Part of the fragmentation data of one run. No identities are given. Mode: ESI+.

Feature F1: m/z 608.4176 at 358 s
strong (>30%): 357.2783
medium (5-30%): 468.2786 467.2675 449.2566 432.2490 431.2451 359.2808 358.2831
weak (<5%): 403.2675 394.7663 321.2562 147.1165

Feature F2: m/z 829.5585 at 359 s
strong (>30%): 437.2623
medium (5-30%): 829.5529 439.2680 438.2642 437.1936 415.2863

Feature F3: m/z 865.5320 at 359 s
strong (>30%): 473.2408
medium (5-30%): 476.2396 475.2432 474.2427 437.2629 80.9473
weak (<5%): 244.0228

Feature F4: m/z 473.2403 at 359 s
strong (>30%): 473.2429 437.2675 431.2501 416.2907 415.2865 82.9441 80.9474
medium (5-30%): 450.2531 449.2483 448.2598 434.3074 432.2403 418.2487 416.2172 413.2339 358.2856 331.2113 307.1096 251.0538 230.1076 209.0925 121.1037

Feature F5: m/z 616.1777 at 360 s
strong (>30%): 616.1746 557.1645
medium (5-30%): 559.1614 558.1656 475.9989
weak (<5%): 556.1588 544.1504 543.1411 540.0189 526.1575 523.6615 499.2364 498.1528 477.9847 455.9902 430.2058 371.9814 321.2626 246.9268 223.1504 223.0906 215.1903

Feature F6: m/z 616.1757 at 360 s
strong (>30%): 616.1747 557.1645
medium (5-30%): 614.1820 560.1671 559.1808 558.1677 540.0097
weak (<5%): 572.1401 558.0134 556.1801 555.1701 498.1555 437.2734 413.9774 393.9643 225.1049

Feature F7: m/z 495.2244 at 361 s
strong (>30%): 438.2606 437.2637
medium (5-30%): 493.2715 478.2917 456.2715 450.2570 439.2697 435.1431 434.2830 425.1287 416.3042 406.1569 397.2654 358.2780 357.2685 250.1732 223.9206 195.1384 164.9169 158.9638 128.9526 125.0007

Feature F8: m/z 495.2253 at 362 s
strong (>30%): 437.2670
medium (5-30%): 492.3266 478.2993 453.2707 440.2294 439.2752 439.2455 438.2721 433.3023 432.1629 417.1860 395.2498 314.1898 258.1602 242.8479 212.1426 198.9914 186.9083 158.9660 130.0565 124.9930 90.9745

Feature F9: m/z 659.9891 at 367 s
strong (>30%): 617.1830 616.1717
medium (5-30%): 618.1898 618.1365 616.2855 615.1989 576.9978 574.1749 557.1688 546.8794 531.6365 416.8591 415.2693 392.8697 358.8133 338.8003 332.2114 328.1833 216.9415 200.9482 183.1180 158.9638

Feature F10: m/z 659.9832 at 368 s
strong (>30%): 617.1789 616.1757
medium (5-30%): 620.2016 619.1873 618.1794 605.6532 598.1562 592.3785 558.1586 557.1602 412.9383 398.8737 386.8566 348.9814 276.0545 264.9287 262.9240 246.8713 193.0458 158.9664 146.9793 122.9821

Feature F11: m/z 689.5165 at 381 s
strong (>30%): 689.5205
medium (5-30%): 646.1453 414.8807 330.9400 304.9162 237.1099 226.9564 216.9201 176.0421 130.9986 128.9542
weak (<5%): 619.1618 560.1348 420.8906 324.8416 317.2044 311.9255 283.8877 242.8465 200.9551 128.9386 80.9528

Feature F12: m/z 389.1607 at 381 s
strong (>30%): 323.0778 305.0667 287.0509 247.0443 229.0336 211.0250
medium (5-30%): 325.0592 307.0679 289.0527 288.0528 265.0562 252.0552 248.0469 235.2212 230.0376 225.0655 224.1214 213.0482 213.0293 184.8892 132.9850 91.0536

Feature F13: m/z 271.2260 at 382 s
strong (>30%): 186.2204
medium (5-30%): 254.2462 218.8631 187.1030 187.0680 178.9096 166.1615 111.0789 95.0815 85.1029

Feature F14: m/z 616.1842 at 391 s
strong (>30%): 616.1779 557.1648
medium (5-30%): 614.1812 558.1677
weak (<5%): 559.1616 556.1641 555.1663 543.1534 540.0013 498.1530

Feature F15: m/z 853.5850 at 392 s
strong (>30%): 853.5840 310.9303
medium (5-30%): 851.6918 789.0126 788.2545 687.6146 670.5810 668.9985 548.8294 468.9073 446.9074 442.9099 412.2791 386.1412 379.8098 378.8424 343.2036 332.1580 233.8755 226.9481 200.9491 104.1063

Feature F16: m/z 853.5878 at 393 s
strong (>30%): 853.5876
medium (5-30%): 794.5987 714.9896 672.6467 540.7516 503.2162 482.7817 471.3152 465.2429 461.3189 446.8107 423.1671 387.1603 385.1842 378.9146 362.9311 342.8806 264.9323 226.9498 184.8838 177.0042 174.9524

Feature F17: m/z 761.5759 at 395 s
strong (>30%): 761.5725
medium (5-30%): 431.2747 320.8743 226.9492 184.0728 158.9629
weak (<5%): 731.4719 555.9697 481.2282 430.9203 420.9034 357.2809 352.8985 321.8616 310.9289 309.9685 282.9829 219.1392 211.1169 200.9477 191.0398 132.9776

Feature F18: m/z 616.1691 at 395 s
strong (>30%): 616.1754 557.1633
medium (5-30%): 558.1653 498.1464
weak (<5%): 614.1776 559.1680 556.1564 555.1803

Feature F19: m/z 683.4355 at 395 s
strong (>30%): 683.4344
medium (5-30%): 656.1548 655.1874 644.0209 638.1653 619.1857 615.4307 595.1632 594.1761 552.8753 521.1411 521.1179 519.1360 373.0772 345.2408 323.2536 284.8298 282.0633 248.0731 226.9534 184.8920 156.9908

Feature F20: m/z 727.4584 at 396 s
strong (>30%): 724.2668 582.8937 575.1388 574.1735 521.3121 498.0653 477.2054 463.7873 437.2159 393.3868 390.8632 388.0572 383.8077 346.2577 322.1938 285.0411 252.8742 242.9420 226.9566 208.0592 130.9632 128.9543

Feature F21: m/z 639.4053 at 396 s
strong (>30%): 639.4057
medium (5-30%): 637.2446 572.1680 554.3171 535.2465 507.2544 505.2390 456.7878 441.2920 407.0520 351.8546 324.8031 311.2967 226.9636 218.9156 215.0860 184.1113 169.0837 158.9615
weak (<5%): 263.1004 216.9230 142.0631

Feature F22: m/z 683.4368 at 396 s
strong (>30%): 683.4305
medium (5-30%): 657.1700 656.1651 648.1320 636.9734 626.1738 616.1768 612.1774 595.2141 594.1725 555.1024 539.1502 523.1444 521.1420 503.1884 462.8846 388.8547 342.3467 312.8382 274.8878 218.9192 216.9189

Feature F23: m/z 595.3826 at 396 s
strong (>30%): 595.3826
medium (5-30%): 593.3946 509.2704 409.1516 252.8784 243.1250 200.9894 200.9554 184.9800 158.9642
weak (<5%): 592.3890 411.8431 373.1639 347.2455 343.1319 294.9374 293.2159 290.8789 230.1177 186.8951 137.0982 97.0617

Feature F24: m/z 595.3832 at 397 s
strong (>30%): 595.3843
medium (5-30%): 561.0768 427.1199 287.1478 272.1983 253.8777 252.8780 251.1316 231.0916 200.9490 192.9942 185.8847 184.8891 90.9771
weak (<5%): 593.3098 592.3620 521.3584 396.9969 320.8687 298.8272 200.9248 130.0824

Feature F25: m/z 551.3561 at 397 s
strong (>30%): 551.3558
medium (5-30%): 527.1467 465.2494 437.7379 434.8022 418.3556 377.0778 281.1377 199.0995 196.0932 184.8902
weak (<5%): 549.1255 548.3762 507.3189 437.2587 425.2073 415.3044 405.2910 385.2866 298.3401 142.0590 88.0381

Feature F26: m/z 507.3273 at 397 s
strong (>30%): 507.3246
medium (5-30%): 491.1296 437.1977 422.2234 421.2301 239.9607 232.0947 211.0930 184.8902 158.9595 128.9557
weak (<5%): 449.3015 444.7733 441.2260 438.2754 330.2481 324.8969 182.8908

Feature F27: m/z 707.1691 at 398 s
strong (>30%): 707.1634 678.1478
medium (5-30%): 660.1461 617.2669 613.2094 574.1196 431.9148 416.8908 400.9132 374.1957 344.8209 310.8311 297.9993 294.8845 249.1126 244.8405 227.9509 226.9471 223.0722 184.0724 184.0509 149.0467

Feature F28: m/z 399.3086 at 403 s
strong (>30%): 399.3081
medium (5-30%): 362.1740 339.1741 287.1172 267.2142 198.0865 184.8917 139.0375 134.9996
weak (<5%): 331.1577 296.3000 194.0201 128.9533 102.1263

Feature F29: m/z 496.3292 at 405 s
strong (>30%): 496.3352 226.9505 158.9591
medium (5-30%): 493.2294 453.2545 437.1836 362.9133 330.8637 314.9446 303.0249 301.0880 285.2271 283.2663 253.1580 244.8403 226.9938 222.9713 184.8861 157.0819 139.0705 90.9785 83.0574

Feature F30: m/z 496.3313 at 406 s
strong (>30%): 496.3323 226.9542 158.9649 90.9769
medium (5-30%): 494.2278 453.2409 437.2058 384.8501 357.2353 357.1624 310.9990 251.2000 235.1634 226.0390 222.9715 213.2401 204.1812 184.8893 179.1005 153.1255 119.0089 83.0555

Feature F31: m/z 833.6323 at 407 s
strong (>30%): 833.6304 184.0720
medium (5-30%): 832.0847 831.7007 824.1480 778.5928 691.5247 600.9892 430.9121 378.9177 362.9369 362.8947 356.0185 349.2805 301.1981 226.9501 219.0900 216.9360 185.0705 184.8862 104.1047 90.9719

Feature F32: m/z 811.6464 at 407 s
strong (>30%): 200.9530 184.0720
medium (5-30%): 712.6174 694.5283 689.6482 645.2056 616.1880 610.7942 608.7191 540.7306 476.2095 457.2340 446.7498 404.9137 404.8376 383.9294 378.9034 336.9242 264.9279 226.8743 162.9965 121.0980

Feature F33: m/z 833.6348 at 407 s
strong (>30%): 833.6309 184.0738
medium (5-30%): 718.9780 226.9487 185.0766 158.9610
weak (<5%): 831.6951 831.0945 701.3010 615.1655 362.9197 174.9526 90.9760

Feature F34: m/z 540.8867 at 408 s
strong (>30%): 200.9516
medium (5-30%): 504.2957 336.9399 325.1782 313.2723 311.2971 302.3062 256.2558 226.9519 225.1181 222.8898 174.9544 83.0588 77.0387
weak (<5%): 358.9324 342.3340 294.8883 283.8462 254.2430 217.0370 201.9539 124.9318

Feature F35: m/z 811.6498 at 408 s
strong (>30%): 200.9524 184.0730
medium (5-30%): 807.4771 718.7663 678.1689 675.0210 635.1394 634.5803 616.1814 547.6370 534.0047 487.2544 479.2371 409.0635 404.9182 404.8382 336.9328 334.9153 259.0553 258.9100 252.2788 226.9518

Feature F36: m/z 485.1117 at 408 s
strong (>30%): 485.1162 437.2678 90.9751
medium (5-30%): 455.2616 414.3493 346.8854 326.9298 300.9221 292.9921 290.9253 282.8256 256.2711 245.1478 241.2743 225.0601 184.8774 152.8290 140.0695 133.0990 128.9547 118.9672 97.0633

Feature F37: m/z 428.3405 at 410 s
strong (>30%): 158.9637 90.9760
medium (5-30%): 385.2154 366.1920 321.0273 319.3072 311.2911 294.9398 264.9643 226.9461 216.9703 184.8878 182.9065 175.1457 169.1335 153.0224 147.1151 135.0289 128.1042 124.0458 123.1199 121.1026

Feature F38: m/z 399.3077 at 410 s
strong (>30%): 399.3048
medium (5-30%): 381.1898 341.2177 301.0927 284.1611 263.0920 231.0702 193.0379 192.9256 184.8863 169.0438 154.9708
weak (<5%): 359.1902 161.0180

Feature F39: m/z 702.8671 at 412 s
strong (>30%): 362.9259 226.9504 158.9628
medium (5-30%): 679.1662 678.1392 666.1517 639.1824 588.1543 576.1266 572.1613 550.2090 524.8411 521.1253 477.8098 446.3404 420.9191 344.2234 341.2776 294.9384 294.8654 227.9553 90.9758

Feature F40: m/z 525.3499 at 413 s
strong (>30%): 525.3538
medium (5-30%): 523.6042 523.5039 522.6011 510.4900 396.2401 351.2519 321.1375 320.8623 312.2939 301.1213 284.7835 283.2618 255.2467 252.8757 242.8496 204.0603 184.8877 164.9364 90.9754 80.9476
weak (<5%): 465.2468

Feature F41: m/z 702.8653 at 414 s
strong (>30%): 226.9521 158.9632
medium (5-30%): 699.4706 678.1506 662.2614 645.2054 617.2215 616.1478 577.1317 435.0947 362.9234 362.8457 361.0838 355.2569 336.9210 294.8622 291.9124 280.2638 227.9495 226.8828 184.0706 90.9753

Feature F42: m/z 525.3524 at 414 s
strong (>30%): 525.3498
medium (5-30%): 523.6028 522.5900 522.3762 464.2613 457.2118 419.2154 391.2204 348.8138 320.8610 289.0650 285.3440 281.1336 253.8804 253.1814 252.8754 226.9559 224.2426 185.8876 182.0420 109.0995 104.1047

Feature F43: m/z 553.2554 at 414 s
strong (>30%): 553.2546
medium (5-30%): 550.6264
weak (<5%): 551.6352 551.3293 551.2012 439.2783 420.1897 420.1500 396.2143 283.2585 278.9838 238.9250 229.0831 226.9494 219.1020 158.9627 133.9778 128.9527 127.0332 97.0698 90.9790 80.9468

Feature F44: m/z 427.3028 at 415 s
strong (>30%): 427.3027 158.9654 90.9763
medium (5-30%): 226.9474 184.8862
weak (<5%): 401.1344 371.1608 352.7397 349.1595 315.1572 302.1375 242.8424 158.0073 157.9907 128.9543 120.9854 109.1012

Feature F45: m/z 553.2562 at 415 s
strong (>30%): 553.2568
medium (5-30%): 551.6351 550.6347 419.1837 90.9768
weak (<5%): 551.3509 551.2556 549.3090 524.5941 420.1956 369.3404 327.2174 298.3476 285.0254 225.1986 225.0368 172.9796 161.0968 133.0632 128.9529 87.0631 80.9490

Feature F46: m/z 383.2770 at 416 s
strong (>30%): 383.2762
medium (5-30%): 381.3649 369.2009 253.0793 237.1407 208.0849 184.8831 145.0578 99.0787 95.0865 90.9763

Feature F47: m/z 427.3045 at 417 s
strong (>30%): 427.3030 158.9637 90.9762
medium (5-30%): 425.3643 425.2930 331.2316 316.1425 301.1344 300.8009 289.1550 288.1555 262.8630 242.2820 232.1032 226.9482 209.0949 184.8816 139.0725 83.0839
weak (<5%): 301.2868 92.9651

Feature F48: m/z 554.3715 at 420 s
strong (>30%): 554.3746 226.9512 216.9196
medium (5-30%): 552.4027 552.3653 551.6442 551.3464 535.4572 431.1470 374.9100 352.8809 351.2328 311.2864 284.2620 238.9246 227.9532 200.9530 158.9652 146.9659 136.0770 123.0392 101.0607

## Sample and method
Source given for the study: multiple bacteria species
MS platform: maXis
Run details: method: polar C18 reverse phase, positive ESI, maXis Q-ToF; material: bacterial culture; strain: Stomatobaculum longum ACC2; extract: methanol; time: 72 h anaerobic incubation; medium: reinforced clostridial medium with bile salts
Study: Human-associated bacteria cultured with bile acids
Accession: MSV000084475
